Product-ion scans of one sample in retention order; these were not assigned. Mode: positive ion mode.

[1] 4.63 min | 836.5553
mass | 836.5529 | 185.0770 | 184.0734 | 125.0000 | 86.0971 | 60.0816
height | 11 | 5 | 100 | 11 | 20 | 4

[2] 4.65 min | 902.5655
mass | 902.5653 | 683.5296 | 682.5284 | 185.0769 | 184.0734 | 125.0001 | 104.1075 | 86.0971 | 71.0736
height | 14 | 2 | 3 | 5 | 100 | 11 | 3 | 25 | 3

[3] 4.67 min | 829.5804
mass | 829.5818 | 772.5447 | 647.5171 | 645.5062 | 412.7813 | 321.0373 | 219.1743 | 184.0735 | 125.0002 | 95.0861 | 91.9363 | 86.0970 | 80.0297 | 60.0815
height | 25 | 4 | 4 | 4 | 2 | 3 | 62 | 100 | 15 | 2 | 2 | 27 | 2 | 2

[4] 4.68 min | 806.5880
mass | 756.5530 | 370.1747 | 241.1555 | 221.1813 | 220.1776 | 219.1743 | 203.1428 | 185.0761 | 184.0734 | 152.0067 | 125.0001 | 104.1074 | 86.0970 | 60.0815
height | 3 | 5 | 3 | 4 | 9 | 16 | 3 | 3 | 100 | 9 | 10 | 2 | 20 | 2

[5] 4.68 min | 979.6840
mass | 944.5558 | 912.5242 | 876.5527 | 510.3266 | 509.3246 | 198.0903 | 184.0734 | 125.0000 | 86.0971 | 71.0739
height | 12 | 4 | 3 | 5 | 31 | 3 | 100 | 12 | 24 | 3

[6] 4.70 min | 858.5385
mass | 858.5369 | 639.4954 | 185.0770 | 184.0735 | 125.0001 | 86.0971 | 60.0816
height | 12 | 2 | 4 | 100 | 10 | 22 | 3

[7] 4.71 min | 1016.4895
mass | 1016.4904 | 198.0889 | 185.0775 | 184.0735 | 125.0001 | 104.1073 | 86.0971 | 71.0734
height | 30 | 7 | 7 | 100 | 17 | 2 | 28 | 3

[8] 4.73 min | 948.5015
mass | 948.5020 | 912.5302 | 198.0888 | 185.0771 | 184.0734 | 125.0000 | 86.0971 | 71.0735
height | 20 | 6 | 5 | 3 | 100 | 12 | 22 | 2

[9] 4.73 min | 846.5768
mass | 185.0770 | 184.0734 | 125.0000 | 86.0970 | 60.0816
height | 6 | 100 | 11 | 21 | 4

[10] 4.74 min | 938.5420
mass | 938.5442 | 185.0772 | 184.0735 | 125.0001 | 86.0971
height | 14 | 4 | 100 | 12 | 23

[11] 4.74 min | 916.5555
mass | 916.5601 | 880.5822 | 848.5546 | 185.0769 | 184.0734 | 125.0001 | 86.0970
height | 9 | 4 | 3 | 4 | 100 | 11 | 19

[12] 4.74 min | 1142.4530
mass | 1142.4619 | 1106.4725 | 198.0893 | 185.0774 | 184.0735 | 125.0001 | 104.1072 | 98.9848 | 86.0971
height | 20 | 6 | 4 | 6 | 100 | 17 | 2 | 5 | 28

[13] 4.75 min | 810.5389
mass | 810.5383 | 185.0772 | 184.0734 | 125.0001 | 86.0971 | 60.0816
height | 11 | 5 | 100 | 11 | 20 | 4

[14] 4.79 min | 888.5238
mass | 830.5895 | 820.5396 | 637.4811 | 185.0769 | 184.0734 | 125.0001 | 86.0971
height | 2 | 4 | 4 | 5 | 100 | 12 | 23

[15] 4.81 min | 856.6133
mass | 799.5688 | 798.5645 | 637.4795 | 185.0771 | 184.0734 | 146.9824 | 125.0000 | 104.1074 | 86.0970 | 60.0816
height | 6 | 15 | 4 | 3 | 100 | 2 | 9 | 2 | 21 | 4

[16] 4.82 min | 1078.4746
mass | 1078.4800 | 1042.4999 | 1040.4949 | 185.0772 | 184.0734 | 125.0000 | 98.9847 | 86.0970
height | 14 | 4 | 2 | 5 | 100 | 14 | 3 | 22

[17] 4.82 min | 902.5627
mass | 902.5696 | 844.5887 | 643.5291 | 185.0769 | 184.0734 | 125.0000 | 104.1073 | 95.0859 | 86.0970 | 71.0736
height | 9 | 2 | 3 | 4 | 100 | 11 | 2 | 2 | 24 | 2

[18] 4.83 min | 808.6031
mass | 808.6096 | 185.0768 | 184.0734 | 125.0001 | 86.0970 | 60.0816
height | 14 | 3 | 100 | 10 | 17 | 4

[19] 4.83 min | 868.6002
mass | 868.6047 | 810.5346 | 185.0770 | 184.0735 | 125.0000 | 104.1077 | 86.0971
height | 9 | 3 | 7 | 100 | 11 | 3 | 22

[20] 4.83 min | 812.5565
mass | 812.5523 | 185.0768 | 184.0733 | 125.0000 | 104.1074 | 86.0970 | 60.0816
height | 12 | 5 | 100 | 11 | 2 | 19 | 4

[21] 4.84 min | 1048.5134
mass | 1048.5183 | 198.0888 | 185.0772 | 184.0734 | 125.0001 | 104.1076 | 98.9849 | 86.0971
height | 23 | 3 | 5 | 100 | 17 | 2 | 3 | 25

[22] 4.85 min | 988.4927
mass | 988.4951 | 185.0770 | 184.0735 | 125.0001 | 98.9847 | 86.0971
height | 15 | 6 | 100 | 16 | 2 | 21

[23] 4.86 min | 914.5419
mass | 914.5454 | 878.5656 | 846.5401 | 185.0773 | 184.0734 | 125.0000 | 86.0970
height | 5 | 6 | 5 | 3 | 100 | 11 | 20

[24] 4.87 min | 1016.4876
mass | 1016.4910 | 198.0888 | 185.0771 | 184.0734 | 139.0157 | 125.0001 | 98.9848 | 86.0971 | 71.0738
height | 31 | 8 | 6 | 100 | 2 | 16 | 2 | 27 | 3

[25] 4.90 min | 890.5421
mass | 890.5443 | 185.0771 | 184.0734 | 125.0000 | 86.0970
height | 14 | 3 | 100 | 10 | 18

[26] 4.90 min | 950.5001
mass | 950.5012 | 914.5315 | 892.5405 | 198.0892 | 185.0770 | 184.0734 | 125.0000 | 86.0971 | 71.0736
height | 13 | 3 | 4 | 3 | 6 | 100 | 12 | 25 | 2

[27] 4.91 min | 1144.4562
mass | 1144.4628 | 1108.4698 | 198.0891 | 185.0771 | 184.0734 | 124.9999 | 98.9847 | 86.0970
height | 22 | 5 | 2 | 5 | 100 | 17 | 4 | 25

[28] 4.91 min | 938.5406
mass | 938.5302 | 679.5044 | 185.0766 | 184.0733 | 125.0000 | 86.0970
height | 12 | 3 | 5 | 100 | 13 | 21

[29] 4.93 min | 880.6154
mass | 823.5683 | 822.5637 | 185.0771 | 184.0734 | 125.0000 | 104.1074 | 86.0970
height | 4 | 11 | 5 | 100 | 11 | 2 | 20

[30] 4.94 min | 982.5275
mass | 982.5308 | 946.5533 | 198.0891 | 185.0768 | 184.0734 | 125.0001 | 98.9847 | 86.0970
height | 11 | 4 | 5 | 6 | 100 | 12 | 2 | 20

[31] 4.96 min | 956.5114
mass | 956.5024 | 185.0772 | 184.0734 | 125.0001 | 104.1073 | 86.0971 | 71.0735
height | 12 | 6 | 100 | 13 | 2 | 23 | 3

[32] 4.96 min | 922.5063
mass | 922.5013 | 886.5306 | 850.5551 | 849.5596 | 848.5547 | 185.0770 | 184.0734 | 125.0001 | 86.0970
height | 5 | 3 | 2 | 3 | 3 | 7 | 100 | 11 | 19

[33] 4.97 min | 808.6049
mass | 808.6066 | 185.0770 | 184.0735 | 125.0001 | 86.0971 | 60.0816
height | 14 | 2 | 100 | 10 | 17 | 4

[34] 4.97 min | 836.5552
mass | 836.5527 | 185.0768 | 184.0734 | 125.0000 | 86.0971 | 60.0816
height | 11 | 5 | 100 | 12 | 20 | 3

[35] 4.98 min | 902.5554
mass | 902.5674 | 845.5047 | 844.4935 | 185.0771 | 184.0734 | 124.9999 | 104.1075 | 86.0970 | 71.0736
height | 7 | 3 | 9 | 6 | 100 | 11 | 3 | 22 | 2

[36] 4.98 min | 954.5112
mass | 185.0772 | 184.0734 | 125.0001 | 86.0971
height | 5 | 100 | 12 | 21

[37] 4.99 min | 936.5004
mass | 936.5034 | 900.5430 | 878.5743 | 681.5067 | 185.0770 | 184.0734 | 125.0000 | 86.0971 | 71.0734
height | 16 | 3 | 3 | 5 | 4 | 100 | 13 | 23 | 2

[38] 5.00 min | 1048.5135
mass | 1048.5167 | 185.0771 | 184.0733 | 125.0000 | 104.1074 | 98.9847 | 86.0970
height | 23 | 5 | 100 | 16 | 2 | 3 | 23

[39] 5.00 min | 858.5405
mass | 858.5306 | 639.4941 | 185.0768 | 184.0734 | 125.0000 | 86.0970 | 60.0816
height | 10 | 2 | 3 | 100 | 11 | 21 | 4

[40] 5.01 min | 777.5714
mass | 777.5740 | 186.0779 | 185.0770 | 184.0734 | 125.0000 | 104.1074 | 87.1003 | 86.0970 | 60.0816
height | 8 | 14 | 26 | 100 | 12 | 3 | 5 | 21 | 5

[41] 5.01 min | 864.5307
mass | 805.4946 | 797.5494 | 796.5464 | 737.4726 | 681.5058 | 614.4840 | 613.4802 | 186.0779 | 185.0770 | 184.0734 | 146.9819 | 125.0001 | 86.0971 | 60.0816
height | 5 | 6 | 22 | 5 | 10 | 5 | 19 | 3 | 11 | 100 | 7 | 11 | 33 | 5

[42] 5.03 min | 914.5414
mass | 914.5443 | 878.5676 | 846.5388 | 185.0770 | 184.0734 | 125.0000 | 86.0970
height | 12 | 4 | 3 | 3 | 100 | 11 | 21

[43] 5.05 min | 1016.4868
mass | 1016.4905 | 198.0890 | 185.0770 | 184.0734 | 125.0001 | 104.1074 | 98.9846 | 86.0970 | 71.0736
height | 25 | 5 | 6 | 100 | 14 | 2 | 2 | 26 | 3

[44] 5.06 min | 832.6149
mass | 832.6089 | 775.5654 | 774.5642 | 185.0770 | 184.0734 | 125.0000 | 86.0970 | 60.0816
height | 3 | 5 | 15 | 4 | 100 | 8 | 17 | 4

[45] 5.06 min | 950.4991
mass | 950.5009 | 914.5343 | 882.5100 | 198.0891 | 185.0771 | 184.0734 | 125.0001 | 98.9847 | 86.0971 | 71.0736
height | 12 | 3 | 2 | 3 | 6 | 100 | 14 | 2 | 24 | 2

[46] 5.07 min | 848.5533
mass | 848.5599 | 185.0770 | 184.0734 | 125.0001 | 86.0970 | 60.0816
height | 9 | 5 | 100 | 11 | 19 | 4

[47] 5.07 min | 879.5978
mass | 879.5971 | 822.5599 | 185.0770 | 184.0734 | 125.0000 | 104.1075 | 86.0970
height | 7 | 4 | 3 | 100 | 11 | 3 | 21

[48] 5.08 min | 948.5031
mass | 948.5033 | 912.5250 | 890.5378 | 880.5003 | 844.5214 | 198.0891 | 185.0773 | 184.0735 | 125.0000 | 86.0971 | 71.0737
height | 10 | 5 | 2 | 2 | 2 | 3 | 4 | 100 | 13 | 23 | 3

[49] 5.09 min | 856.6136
mass | 856.6157 | 799.5682 | 798.5645 | 797.5480 | 674.5417 | 673.5374 | 637.4800 | 185.0769 | 184.0734 | 146.9818 | 125.0001 | 86.0970 | 60.0815
height | 8 | 8 | 21 | 3 | 3 | 10 | 3 | 4 | 100 | 3 | 8 | 22 | 4

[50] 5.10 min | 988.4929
mass | 988.4958 | 185.0768 | 184.0734 | 125.0000 | 98.9847 | 86.0970 | 71.0735
height | 17 | 6 | 100 | 13 | 2 | 21 | 2

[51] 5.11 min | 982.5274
mass | 982.5328 | 946.5540 | 198.0892 | 185.0770 | 184.0734 | 125.0001 | 86.0970 | 71.0737
height | 13 | 4 | 2 | 6 | 100 | 13 | 20 | 2

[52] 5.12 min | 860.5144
mass | 801.5828 | 185.0771 | 184.0734 | 125.0000 | 104.1074 | 86.0970 | 60.0816
height | 3 | 7 | 100 | 11 | 2 | 21 | 4

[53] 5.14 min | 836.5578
mass | 185.0769 | 184.0734 | 125.0000 | 86.0970 | 60.0816
height | 7 | 100 | 11 | 20 | 4

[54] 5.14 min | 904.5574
mass | 904.5640 | 846.4952 | 185.0773 | 184.0734 | 125.0001 | 86.0971
height | 12 | 4 | 4 | 100 | 10 | 20

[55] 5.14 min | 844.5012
mass | 844.5023 | 661.4765 | 185.0769 | 184.0734 | 125.0000 | 104.1076 | 86.0970 | 60.0816
height | 12 | 2 | 3 | 100 | 11 | 2 | 22 | 4

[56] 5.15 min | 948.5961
mass | 891.5458 | 890.5434 | 198.0890 | 185.0770 | 184.0734 | 125.0000 | 86.0971
height | 6 | 20 | 4 | 3 | 100 | 11 | 20

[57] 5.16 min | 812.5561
mass | 812.5567 | 185.0769 | 184.0734 | 125.0001 | 86.0970 | 60.0816
height | 13 | 3 | 100 | 10 | 18 | 4

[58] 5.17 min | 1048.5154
mass | 1048.5173 | 185.0770 | 184.0734 | 125.0001 | 98.9847 | 86.0971
height | 27 | 5 | 100 | 15 | 3 | 24

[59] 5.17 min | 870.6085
mass | 813.5599 | 812.5567 | 185.0771 | 184.0734 | 125.0000 | 86.0970
height | 5 | 19 | 4 | 100 | 9 | 18

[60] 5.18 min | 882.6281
mass | 882.6155 | 825.5829 | 824.5773 | 185.0769 | 184.0734 | 125.0000 | 86.0970
height | 3 | 3 | 9 | 5 | 100 | 10 | 21

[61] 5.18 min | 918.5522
mass | 185.0769 | 184.0734 | 125.0001 | 86.0970
height | 7 | 100 | 11 | 20

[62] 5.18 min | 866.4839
mass | 807.4057 | 612.4642 | 611.4653 | 185.0773 | 184.0735 | 146.9818 | 125.0000 | 104.1075 | 86.0971 | 71.0738 | 60.0815
height | 6 | 3 | 12 | 6 | 100 | 10 | 12 | 4 | 26 | 3 | 3

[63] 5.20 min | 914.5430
mass | 914.5339 | 878.5682 | 855.4464 | 658.5094 | 657.5067 | 644.4938 | 643.4934 | 611.4636 | 185.0770 | 184.0734 | 146.9819 | 125.0001 | 86.0971 | 71.0737
height | 24 | 4 | 3 | 5 | 8 | 2 | 4 | 3 | 3 | 100 | 7 | 11 | 29 | 3

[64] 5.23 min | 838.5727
mass | 838.5656 | 185.0769 | 184.0733 | 125.0000 | 86.0970 | 60.0816
height | 10 | 6 | 100 | 9 | 18 | 4

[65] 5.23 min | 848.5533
mass | 185.0769 | 184.0733 | 125.0000 | 86.0970 | 60.0816
height | 5 | 100 | 11 | 20 | 3

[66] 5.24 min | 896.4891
mass | 896.4911 | 838.5626 | 186.0780 | 185.0770 | 184.0733 | 125.0000 | 86.0970
height | 8 | 2 | 2 | 9 | 100 | 12 | 19

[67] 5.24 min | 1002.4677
mass | 1002.4796 | 966.5339 | 711.5163 | 185.0769 | 184.0734 | 125.0000 | 104.1070 | 86.0970 | 71.0736
height | 20 | 4 | 6 | 5 | 100 | 15 | 2 | 25 | 3

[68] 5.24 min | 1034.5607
mass | 998.5891 | 966.5522 | 198.0886 | 185.0770 | 184.0735 | 125.0001 | 104.1073 | 98.9846 | 86.0971
height | 3 | 2 | 3 | 6 | 100 | 17 | 3 | 3 | 21

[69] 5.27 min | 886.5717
mass | 886.5723 | 185.0769 | 184.0733 | 125.0001 | 86.0970
height | 12 | 4 | 100 | 11 | 19

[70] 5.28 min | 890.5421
mass | 890.5439 | 185.0772 | 184.0734 | 125.0000 | 86.0971
height | 15 | 3 | 100 | 10 | 17

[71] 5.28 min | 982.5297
mass | 982.5403 | 946.5527 | 914.5262 | 198.0891 | 185.0770 | 184.0733 | 125.0000 | 98.9845 | 86.0970 | 71.0736
height | 13 | 4 | 2 | 2 | 5 | 100 | 13 | 2 | 22 | 2

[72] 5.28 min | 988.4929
mass | 988.4929 | 185.0770 | 184.0734 | 125.0001 | 86.0971 | 71.0737
height | 16 | 7 | 100 | 14 | 22 | 2

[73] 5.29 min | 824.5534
mass | 788.5800 | 756.5523 | 185.0771 | 184.0734 | 125.0001 | 104.1074 | 86.0971 | 60.0816
height | 3 | 6 | 3 | 100 | 10 | 2 | 18 | 4

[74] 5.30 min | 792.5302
mass | 792.5280 | 756.5524 | 185.0774 | 184.0734 | 125.0000 | 86.0970 | 81.0705 | 60.0816
height | 17 | 5 | 3 | 100 | 12 | 22 | 3 | 3

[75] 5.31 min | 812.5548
mass | 812.5569 | 185.0767 | 184.0733 | 125.0000 | 86.0970 | 60.0816
height | 14 | 3 | 100 | 10 | 18 | 4

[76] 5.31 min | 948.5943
mass | 891.5452 | 890.5437 | 185.0769 | 184.0733 | 125.0000 | 86.0970
height | 7 | 24 | 3 | 100 | 11 | 19

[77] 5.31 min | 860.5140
mass | 860.5195 | 185.0768 | 184.0733 | 125.0000 | 86.0970 | 60.0816
height | 9 | 7 | 100 | 10 | 20 | 3

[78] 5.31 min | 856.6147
mass | 856.6069 | 799.5671 | 798.5634 | 673.5369 | 185.0769 | 184.0734 | 125.0001 | 86.0971 | 60.0816
height | 4 | 7 | 22 | 4 | 3 | 100 | 9 | 19 | 3

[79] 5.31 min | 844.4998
mass | 844.4977 | 185.0768 | 184.0733 | 125.0000 | 86.0970 | 60.0816
height | 10 | 3 | 100 | 10 | 18 | 4

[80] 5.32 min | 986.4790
mass | 950.5044 | 185.0768 | 184.0733 | 125.0000 | 98.9846 | 86.0970 | 71.0736
height | 3 | 7 | 100 | 13 | 2 | 21 | 2

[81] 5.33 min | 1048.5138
mass | 1048.5168 | 185.0771 | 184.0734 | 125.0000 | 98.9846 | 86.0970
height | 23 | 5 | 100 | 16 | 3 | 23

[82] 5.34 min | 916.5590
mass | 916.5552 | 185.0770 | 184.0734 | 125.0000 | 86.0970 | 71.0737
height | 16 | 4 | 100 | 11 | 22 | 2

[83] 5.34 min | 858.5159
mass | 858.5093 | 800.5776 | 185.0772 | 184.0733 | 125.0000 | 86.0970 | 60.0816
height | 9 | 5 | 4 | 100 | 10 | 19 | 4

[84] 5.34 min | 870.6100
mass | 813.5599 | 812.5566 | 185.0769 | 184.0733 | 125.0000 | 86.0970
height | 5 | 16 | 4 | 100 | 9 | 17

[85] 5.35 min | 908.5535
mass | 908.5479 | 850.5868 | 849.4793 | 690.5120 | 689.5110 | 185.0770 | 184.0734 | 146.9816 | 125.0001 | 104.1075 | 87.1005 | 86.0970 | 71.0735
height | 18 | 2 | 5 | 5 | 13 | 10 | 100 | 6 | 12 | 2 | 2 | 28 | 2

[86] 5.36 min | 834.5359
mass | 834.5330 | 776.5834 | 775.4634 | 739.4890 | 616.4980 | 615.4957 | 184.0734 | 146.9818 | 125.0000 | 104.1073 | 95.0859 | 86.0970 | 71.0737 | 60.0816
height | 23 | 4 | 6 | 2 | 7 | 27 | 100 | 13 | 10 | 3 | 2 | 31 | 3 | 4

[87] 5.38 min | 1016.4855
mass | 1016.4878 | 980.5201 | 198.0893 | 185.0768 | 184.0733 | 124.9999 | 98.9846 | 86.0970 | 71.0737
height | 16 | 2 | 3 | 5 | 100 | 14 | 3 | 24 | 3

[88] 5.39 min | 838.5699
mass | 838.5699 | 185.0770 | 184.0733 | 125.0000 | 86.0970 | 60.0816
height | 12 | 5 | 100 | 10 | 17 | 3

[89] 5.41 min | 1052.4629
mass | 1052.4707 | 198.0895 | 185.0769 | 184.0734 | 125.0001 | 98.9848 | 86.0971
height | 21 | 2 | 5 | 100 | 15 | 3 | 23

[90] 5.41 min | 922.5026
mass | 922.5079 | 185.0768 | 184.0733 | 125.0000 | 86.0970
height | 8 | 8 | 100 | 12 | 19

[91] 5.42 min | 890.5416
mass | 890.5439 | 185.0771 | 184.0734 | 125.0000 | 86.0970
height | 15 | 3 | 100 | 11 | 18

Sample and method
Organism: Homo sapiens
Sample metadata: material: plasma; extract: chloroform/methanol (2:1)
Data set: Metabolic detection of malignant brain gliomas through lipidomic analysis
